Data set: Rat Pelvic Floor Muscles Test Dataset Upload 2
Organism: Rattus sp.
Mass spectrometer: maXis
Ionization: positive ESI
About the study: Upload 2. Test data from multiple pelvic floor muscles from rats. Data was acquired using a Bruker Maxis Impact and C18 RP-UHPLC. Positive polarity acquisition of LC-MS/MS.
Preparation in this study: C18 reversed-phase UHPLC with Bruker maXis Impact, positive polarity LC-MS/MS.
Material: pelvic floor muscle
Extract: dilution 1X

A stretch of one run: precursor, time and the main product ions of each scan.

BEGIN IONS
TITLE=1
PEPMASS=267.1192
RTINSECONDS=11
84.079 3
123.010 4
126.973 5
136.997 6
138.971 9
144.983 13
145.983 5
149.027 3
153.008 5
154.967 11
159.050 4
162.992 24
163.992 9
164.992 9
172.978 12
173.977 3
174.977 10
181.002 4
182.961 11
183.084 3
183.964 6
184.958 5
190.988 61
191.070 3
191.986 16
192.986 21
200.971 22
201.973 10
202.967 9
218.982 100
219.983 45
220.980 40
221.978 4
222.977 5
238.994 3
248.978 3
END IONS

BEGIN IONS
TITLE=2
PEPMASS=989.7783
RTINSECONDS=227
72.083 25
84.083 31
86.098 35
101.073 19
110.073 52
129.104 100
143.120 25
145.064 20
147.079 31
162.090 19
169.136 22
186.090 41
186.128 27
187.146 19
197.130 36
218.117 31
254.153 21
273.126 34
373.199 23
444.235 18
608.329 20
608.830 17
706.383 25
706.636 25
706.887 19
730.898 24
731.153 22
755.416 32
755.664 51
755.916 54
756.166 33
756.416 24
780.184 30
780.432 35
780.683 31
780.930 22
END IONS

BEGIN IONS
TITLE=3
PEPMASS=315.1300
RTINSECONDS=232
105.035 24
106.038 7
123.045 7
123.087 5
149.063 100
150.066 13
158.010 4
END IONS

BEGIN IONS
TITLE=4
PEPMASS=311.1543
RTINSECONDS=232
80.052 1
92.053 6
93.058 1
96.048 1
105.035 2
108.046 29
109.051 1
110.059 2
123.046 1
123.080 2
124.053 1
126.068 3
127.053 3
140.044 1
141.056 4
149.061 3
154.064 10
155.069 5
156.014 31
156.079 100
157.017 4
157.049 1
157.082 7
173.061 6
218.026 10
230.082 4
236.042 1
245.108 8
309.171 1
END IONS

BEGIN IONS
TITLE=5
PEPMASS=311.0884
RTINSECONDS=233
92.052 10
93.058 1
96.046 1
108.046 36
109.050 3
110.061 3
126.069 1
127.052 3
141.056 4
154.064 10
155.072 9
156.014 34
156.080 100
157.017 2
157.051 3
157.082 7
158.010 1
173.062 8
218.028 8
230.085 4
236.039 2
245.108 12
246.111 1
311.089 16
END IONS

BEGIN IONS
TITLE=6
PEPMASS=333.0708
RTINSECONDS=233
105.036 25
106.037 2
113.061 3
123.083 5
137.097 3
149.063 100
150.069 6
333.072 11
END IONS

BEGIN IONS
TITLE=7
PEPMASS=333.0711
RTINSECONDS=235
105.035 24
107.089 2
111.082 2
123.083 5
133.105 2
149.062 100
150.066 13
333.074 5
END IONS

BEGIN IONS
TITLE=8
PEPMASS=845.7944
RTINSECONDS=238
70.068 17
84.046 18
84.083 27
86.099 47
102.057 19
104.055 30
120.083 13
129.104 100
136.078 26
149.077 33
175.123 15
186.126 20
187.148 47
201.127 22
215.144 39
243.086 16
243.139 17
244.097 16
260.112 95
261.114 17
300.126 23
304.121 15
344.190 15
373.198 35
383.165 16
401.176 20
520.275 13
604.404 18
604.905 17
668.925 26
669.428 24
732.977 32
733.478 21
797.008 16
797.507 27
798.011 14
END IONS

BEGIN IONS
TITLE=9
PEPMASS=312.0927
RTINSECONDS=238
92.053 10
105.034 24
108.047 53
110.063 5
127.052 7
141.055 8
149.062 42
154.063 18
155.072 5
156.014 40
156.080 100
157.019 5
173.062 9
230.086 8
245.109 19
312.090 5
END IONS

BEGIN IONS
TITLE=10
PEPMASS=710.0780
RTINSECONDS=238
70.068 8
72.083 7
84.047 18
84.083 34
86.098 34
101.073 13
102.056 17
104.055 23
110.073 12
120.083 50
129.068 8
129.104 100
130.107 11
136.078 39
149.077 10
155.083 8
157.102 6
159.095 7
173.132 7
186.127 8
187.148 16
201.129 7
214.159 7
215.145 10
226.125 6
229.124 8
233.170 18
240.103 11
240.140 12
242.193 7
260.111 23
261.165 11
300.127 7
352.204 6
373.200 7
388.173 8
END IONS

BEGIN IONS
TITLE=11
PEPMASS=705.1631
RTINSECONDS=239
70.067 18
84.046 18
84.083 28
86.099 41
101.073 11
102.057 18
104.055 29
110.073 20
120.083 24
129.104 100
136.079 33
149.077 26
157.101 13
175.123 13
186.127 17
187.146 29
197.133 12
201.126 14
203.069 10
209.097 10
215.142 21
240.139 11
243.085 10
243.139 10
244.097 14
251.154 11
260.112 52
300.125 12
304.121 11
373.196 18
385.284 10
401.178 12
453.817 11
604.402 14
668.930 25
669.424 21
END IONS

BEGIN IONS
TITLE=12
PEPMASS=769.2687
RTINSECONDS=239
70.068 10
72.083 7
84.046 11
84.083 27
86.098 37
101.073 10
102.057 17
104.055 22
110.073 11
120.083 27
129.105 100
130.107 7
136.078 33
149.078 16
157.099 8
159.096 7
186.127 15
187.148 32
201.128 15
203.070 7
215.144 18
229.121 8
233.170 13
240.139 11
243.142 8
244.098 8
260.112 49
261.164 9
300.125 12
373.199 20
401.175 11
604.403 11
668.926 18
669.427 11
732.977 16
733.471 11
END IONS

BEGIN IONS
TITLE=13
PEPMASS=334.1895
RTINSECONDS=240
97.067 4
99.046 3
105.034 26
111.044 3
119.086 3
149.060 100
150.064 11
169.085 3
END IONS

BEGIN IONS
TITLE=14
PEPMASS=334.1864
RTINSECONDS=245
97.062 5
105.032 27
115.075 4
121.103 3
135.118 3
149.059 100
150.061 16
END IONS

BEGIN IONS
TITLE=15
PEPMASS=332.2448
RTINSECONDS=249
69.071 4
79.057 2
85.029 100
86.032 6
97.064 2
99.045 2
103.037 2
105.034 32
109.101 4
111.117 2
123.079 3
135.117 8
137.096 3
144.101 16
145.049 12
145.104 2
149.059 70
149.092 2
150.063 13
153.126 9
154.131 4
162.113 3
204.125 3
255.158 5
256.159 2
277.137 2
332.245 44
END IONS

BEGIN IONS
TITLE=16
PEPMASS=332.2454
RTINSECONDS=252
85.029 31
86.031 2
93.069 2
95.048 2
97.065 3
105.035 22
113.059 2
119.082 2
135.115 4
137.094 2
144.101 9
145.048 2
145.100 2
149.059 100
150.064 11
255.162 3
332.244 12
END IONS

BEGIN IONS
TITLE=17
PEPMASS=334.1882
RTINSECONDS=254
85.030 11
105.034 33
109.065 3
123.081 6
125.061 3
149.061 100
150.063 12
277.145 2
END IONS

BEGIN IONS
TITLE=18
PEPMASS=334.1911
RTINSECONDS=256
85.028 3
97.065 3
101.062 4
105.035 33
106.038 2
111.044 4
131.071 3
149.060 100
150.063 11
169.090 4
179.113 2
END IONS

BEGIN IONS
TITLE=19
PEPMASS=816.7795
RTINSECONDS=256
72.083 8
84.046 17
84.082 25
86.097 26
101.072 9
102.056 11
110.073 18
114.056 13
120.082 79
121.085 8
129.103 100
130.107 7
136.075 8
157.098 10
159.093 22
186.125 9
187.146 23
199.184 8
201.090 14
201.125 15
207.115 7
215.142 9
217.085 13
229.084 34
231.115 11
235.110 10
240.134 10
245.080 17
249.125 14
263.106 11
272.127 10
282.149 9
300.124 36
301.122 7
392.151 9
447.193 13
END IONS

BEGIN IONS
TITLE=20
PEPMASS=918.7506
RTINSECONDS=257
72.083 13
84.045 13
84.082 30
86.098 22
101.072 11
102.057 11
110.072 19
114.056 13
120.082 85
121.086 10
129.103 100
130.106 10
157.098 14
159.093 26
187.145 20
201.089 16
201.126 14
207.115 12
215.140 11
229.084 43
231.115 9
235.111 8
237.138 9
239.115 8
240.136 13
245.079 15
249.126 15
263.105 10
272.127 20
282.149 10
300.124 67
301.125 13
374.137 9
392.148 15
447.194 21
795.913 8
END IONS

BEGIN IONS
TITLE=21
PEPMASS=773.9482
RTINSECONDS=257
84.045 26
84.082 34
86.099 15
101.072 7
102.056 16
110.072 18
114.057 10
120.081 94
129.103 100
130.106 9
136.076 15
157.098 10
159.092 28
173.133 10
186.090 9
186.126 12
187.145 18
199.181 12
201.089 11
201.124 13
207.114 7
215.141 10
216.136 8
217.085 11
229.084 31
231.115 16
235.112 9
240.137 9
245.078 12
249.125 10
263.105 8
272.126 9
282.147 7
300.122 28
315.182 8
447.195 10
END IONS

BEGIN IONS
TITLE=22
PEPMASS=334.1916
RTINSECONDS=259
97.066 5
101.060 4
105.035 22
109.066 4
111.044 3
115.076 5
123.081 11
149.061 100
150.064 9
179.141 3
END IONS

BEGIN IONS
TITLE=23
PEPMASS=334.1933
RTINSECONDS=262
97.066 7
99.084 2
101.061 4
105.035 31
106.038 3
109.067 2
111.047 3
113.067 3
123.082 4
123.120 2
131.071 10
137.099 3
149.062 100
150.065 12
END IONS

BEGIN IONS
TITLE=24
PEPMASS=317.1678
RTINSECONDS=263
93.076 5
97.068 9
105.035 44
111.082 5
113.061 6
123.082 10
137.099 5
149.062 100
150.066 18
END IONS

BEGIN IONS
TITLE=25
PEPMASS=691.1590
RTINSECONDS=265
70.067 9
72.084 13
84.047 12
84.083 35
86.098 47
102.057 17
104.054 12
110.074 55
120.083 100
129.106 83
130.108 7
131.085 17
136.080 21
143.083 9
155.087 11
159.082 16
171.082 7
171.120 10
185.132 9
185.170 21
187.110 7
187.150 14
189.089 9
197.130 8
201.126 11
215.148 9
217.085 8
225.101 9
226.127 10
244.139 8
258.160 8
270.121 8
484.300 7
553.331 12
654.378 11
655.388 9
END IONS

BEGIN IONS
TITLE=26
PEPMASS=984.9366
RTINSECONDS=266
72.084 13
84.084 16
86.099 59
102.058 30
104.056 60
106.053 17
120.084 51
129.105 65
171.081 10
171.117 12
173.097 30
199.077 11
201.092 60
201.129 24
215.091 9
217.088 100
229.125 16
233.102 12
235.099 30
243.086 46
257.205 13
259.102 12
261.098 29
288.128 20
306.138 26
330.123 10
330.176 24
344.138 24
348.134 21
362.150 20
403.158 13
459.170 37
477.180 48
478.185 10
516.248 9
590.270 31
END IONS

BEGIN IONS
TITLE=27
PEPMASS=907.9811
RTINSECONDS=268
72.084 15
84.084 25
86.099 79
102.058 28
104.055 68
106.053 22
120.084 77
129.106 100
159.080 13
171.080 13
171.117 15
173.096 27
189.092 13
201.093 52
201.129 43
215.091 13
217.088 88
229.125 22
233.102 13
235.100 22
242.193 13
243.087 45
245.086 16
257.207 18
261.098 23
288.127 23
306.139 16
330.120 12
330.178 32
344.139 18
348.135 20
362.147 13
403.158 16
459.169 27
477.181 22
590.270 14
END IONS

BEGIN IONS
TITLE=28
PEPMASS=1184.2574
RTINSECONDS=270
72.084 12
86.099 47
102.058 30
104.056 63
106.052 19
120.083 14
129.106 42
171.116 12
173.097 31
201.094 81
201.131 12
205.106 11
217.088 100
218.091 13
235.100 51
243.087 58
261.099 49
288.128 32
300.165 14
306.139 44
330.125 14
330.179 19
344.140 23
348.135 23
362.149 34
403.163 12
405.216 14
459.171 52
460.171 15
477.181 75
478.191 15
590.273 49
591.278 23
703.356 22
829.971 12
830.468 13
END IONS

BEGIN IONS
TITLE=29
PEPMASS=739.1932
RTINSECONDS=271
70.069 13
72.084 18
84.085 28
86.100 56
102.059 10
104.057 8
110.075 90
116.075 9
120.085 85
121.088 9
129.107 100
130.109 9
131.086 15
136.081 18
155.087 15
159.084 13
159.118 10
161.098 12
171.119 10
173.134 10
185.171 36
187.113 9
187.151 21
189.094 12
201.131 18
209.110 12
213.166 11
225.107 11
226.127 17
254.159 8
270.118 8
284.171 8
338.196 8
553.333 16
654.385 27
655.391 10
END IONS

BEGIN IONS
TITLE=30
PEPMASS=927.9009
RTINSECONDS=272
70.069 16
72.084 18
84.085 21
86.101 42
102.059 9
104.058 14
110.075 100
120.085 79
129.106 63
131.085 16
136.066 31
137.070 8
155.088 14
157.136 11
159.086 11
159.093 14
171.080 10
171.118 9
173.137 9
185.172 50
186.174 11
201.095 9
201.129 22
213.169 24
215.145 10
217.091 23
226.128 21
244.139 8
250.102 11
441.222 10
553.335 13
654.381 15
767.475 26
768.483 9
866.459 9
866.554 10
END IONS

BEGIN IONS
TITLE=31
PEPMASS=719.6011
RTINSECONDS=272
70.069 16
72.085 14
84.084 27
86.100 51
110.075 100
116.074 8
120.085 61
121.088 7
129.107 86
131.086 15
136.080 16
155.087 17
159.083 15
159.119 9
161.098 8
171.118 7
173.134 9
175.125 7
181.112 8
185.171 23
187.115 9
187.151 16
189.094 7
201.130 11
209.109 13
213.168 9
225.107 10
226.127 17
242.123 7
244.138 7
270.118 10
338.196 7
366.190 7
553.333 13
654.385 22
655.390 8
END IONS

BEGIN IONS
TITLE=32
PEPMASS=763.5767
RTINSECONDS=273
70.069 14
72.085 14
84.084 22
86.100 54
110.075 100
116.075 7
120.085 67
127.090 7
129.106 79
131.086 14
136.080 14
155.087 22
157.139 7
159.084 14
159.118 9
161.097 7
173.134 11
175.124 7
185.135 7
185.171 35
186.131 6
187.114 9
187.150 15
201.130 11
209.110 11
213.167 13
225.106 10
226.127 20
242.123 6
244.138 8
270.118 9
338.196 8
553.332 16
654.384 30
655.388 11
656.396 6
END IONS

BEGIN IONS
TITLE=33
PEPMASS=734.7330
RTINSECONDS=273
70.069 13
72.084 14
84.048 8
84.084 22
86.100 56
110.075 100
116.075 11
120.085 69
121.089 7
129.107 83
131.086 18
136.080 23
143.086 8
155.087 17
157.138 7
159.082 15
159.118 9
161.097 7
173.135 11
175.124 7
181.111 7
183.119 7
185.172 31
187.116 10
187.151 20
189.093 9
201.130 13
209.110 10
213.166 13
225.106 10
226.127 15
270.120 9
338.197 8
553.332 10
654.384 28
655.386 10
END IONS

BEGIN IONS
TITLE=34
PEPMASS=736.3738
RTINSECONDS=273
70.069 12
72.084 14
84.084 25
86.100 56
102.059 7
110.075 88
116.075 8
120.085 66
121.089 7
127.092 7
129.106 100
130.110 8
131.086 13
136.080 21
143.086 7
155.088 18
159.083 17
159.118 7
171.119 8
173.135 14
185.134 7
185.172 25
187.114 10
187.150 17
189.094 9
201.130 11
209.109 11
213.167 11
225.106 10
226.127 15
244.136 7
270.118 9
338.197 8
553.332 13
654.385 21
655.389 7
END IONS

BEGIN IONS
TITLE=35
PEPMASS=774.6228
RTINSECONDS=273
70.069 15
72.085 15
84.084 27
86.100 57
110.075 100
116.074 9
120.085 76
121.088 8
129.106 93
131.085 13
136.081 20
153.107 10
155.087 22
159.083 19
159.118 11
161.098 10
171.118 8
173.134 12
175.125 13
185.171 46
186.132 9
187.114 12
187.151 18
201.130 17
209.108 14
213.168 14
225.109 14
226.128 22
244.138 11
270.118 11
270.155 8
553.334 13
654.387 30
655.387 9
767.475 22
768.480 9
END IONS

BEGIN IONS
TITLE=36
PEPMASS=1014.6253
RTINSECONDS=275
70.068 13
72.084 17
84.083 21
86.098 63
101.073 9
104.055 10
110.073 100
120.083 57
121.086 9
129.105 90
131.084 13
136.078 16
155.086 24
159.083 9
159.091 11
159.115 9
185.132 9
185.168 62
187.110 9
201.127 18
209.108 13
213.164 28
225.101 10
226.123 25
244.134 9
339.210 12
443.275 11
553.324 23
554.328 10
654.374 42
655.378 14
656.382 9
767.465 36
768.464 14
866.531 16
967.584 9
END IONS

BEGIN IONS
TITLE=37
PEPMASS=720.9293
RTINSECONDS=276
70.067 20
72.083 22
84.046 31
84.082 37
86.098 52
101.072 13
102.057 18
104.054 8
110.073 76
120.082 71
129.067 11
129.104 100
130.066 14
132.082 10
136.077 46
157.100 9
159.093 41
173.131 15
183.152 14
185.095 9
195.082 8
197.131 9
201.127 20
211.147 8
213.089 16
217.137 15
223.111 11
226.122 11
228.137 9
231.126 16
240.102 9
240.137 9
245.132 9
258.151 8
276.176 9
443.270 22
END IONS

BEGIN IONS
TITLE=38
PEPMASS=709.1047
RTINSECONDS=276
70.067 20
72.083 21
84.046 33
84.082 36
86.098 52
101.072 14
102.056 16
104.054 8
110.072 66
120.082 69
129.067 11
129.104 100
130.066 14
132.082 9
136.077 54
157.099 12
159.093 42
169.135 8
173.131 14
183.152 13
185.094 11
197.131 9
201.126 17
211.147 9
213.090 13
217.137 15
223.110 8
228.139 8
231.127 15
240.102 9
240.138 8
245.134 11
258.152 10
276.175 8
297.160 7
443.270 20
END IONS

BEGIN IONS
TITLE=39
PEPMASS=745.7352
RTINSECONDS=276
70.067 19
72.083 23
84.046 31
84.082 41
86.098 52
101.072 15
102.056 18
110.073 66
120.082 67
129.067 13
129.104 100
130.066 15
132.081 11
136.077 56
157.100 11
159.093 44
167.084 8
173.130 13
183.151 15
185.094 10
195.080 9
197.132 11
201.126 22
211.147 10
213.090 15
217.137 17
223.111 10
226.121 8
228.137 12
229.122 10
231.125 13
240.103 10
245.133 11
258.154 10
276.176 10
443.269 23
END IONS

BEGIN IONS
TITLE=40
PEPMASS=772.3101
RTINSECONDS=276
70.067 18
72.083 22
84.046 31
84.083 33
86.098 51
101.072 20
102.056 16
110.072 65
120.082 61
129.068 14
129.104 100
130.067 14
136.077 50
157.099 9
159.093 43
167.084 8
169.136 9
173.130 15
183.152 14
185.095 14
197.131 10
201.125 20
213.090 14
217.137 20
223.112 11
228.137 12
229.122 8
231.125 13
240.101 12
240.138 10
244.097 9
245.132 11
258.154 11
276.176 9
297.159 9
443.271 25
END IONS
